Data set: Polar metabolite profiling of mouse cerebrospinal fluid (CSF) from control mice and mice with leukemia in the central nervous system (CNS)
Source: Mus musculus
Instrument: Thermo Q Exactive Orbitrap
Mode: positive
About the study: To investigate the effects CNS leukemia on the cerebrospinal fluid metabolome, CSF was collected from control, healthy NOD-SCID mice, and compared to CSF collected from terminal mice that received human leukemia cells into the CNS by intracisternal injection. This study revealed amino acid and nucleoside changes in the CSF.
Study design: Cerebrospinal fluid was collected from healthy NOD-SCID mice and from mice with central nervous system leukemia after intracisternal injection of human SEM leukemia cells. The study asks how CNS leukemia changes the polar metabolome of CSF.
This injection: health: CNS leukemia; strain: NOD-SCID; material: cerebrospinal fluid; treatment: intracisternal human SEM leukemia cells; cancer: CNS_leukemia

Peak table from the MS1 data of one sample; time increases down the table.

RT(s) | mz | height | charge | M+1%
1065 | 128.934 | 1.1e5 | - | -
1066 | 306.857 | 1.5e6 | - | -
1066 | 312.891 | 1.1e6 | - | -
1066 | 372.829 | 9.1e5 | - | -
1066 | 412.821 | 7.3e5 | - | -
1066 | 186.918 | 4.7e5 | - | -
1066 | 336.871 | 2.9e5 | - | -
1066 | 540.794 | 2.6e5 | - | -
1066 | 496.829 | 2.6e5 | - | -
1066 | 228.006 | 2.6e5 | - | -
1066 | 134.081 | 2.1e5 | - | -
1066 | 374.827 | 1.9e5 | - | -
1066 | 452.814 | 1.6e5 | - | -
1066 | 558.829 | 1.5e5 | - | -
1066 | 370.868 | 1.3e5 | - | -
1066 | 420.854 | 1.2e5 | - | -
1066 | 270.900 | 1.2e5 | - | -
1066 | 412.847 | 1.1e5 | - | -
1068 | 456.811 | 2.7e5 | - | -
1068 | 686.775 | 2.1e5 | - | -
1068 | 282.839 | 1.8e5 | - | -
1068 | 428.795 | 1.2e5 | - | -
1068 | 206.943 | 1.0e5 | - | -
1069 | 115.123 | 1.9e6 | - | -
1069 | 88.076 | 1.8e6 | - | -
1069 | 266.865 | 1.8e6 | - | -
1069 | 162.899 | 6.7e5 | - | -
1069 | 140.971 | 4.2e5 | - | -
1069 | 268.863 | 2.7e5 | - | -
1069 | 202.921 | 1.8e5 | - | -
1069 | 286.927 | 1.8e5 | - | -
1069 | 388.803 | 1.2e5 | - | -
1071 | 350.847 | 4.0e5 | - | -
1071 | 308.856 | 2.0e5 | - | -
1071 | 235.080 | 1.7e5 | - | -
1073 | 243.980 | 1.9e5 | - | -
1073 | 135.076 | 1.6e5 | - | -
1073 | 240.886 | 1.1e5 | - | -
1074 | 200.894 | 7.2e5 | - | -
1074 | 94.929 | 4.8e5 | - | -
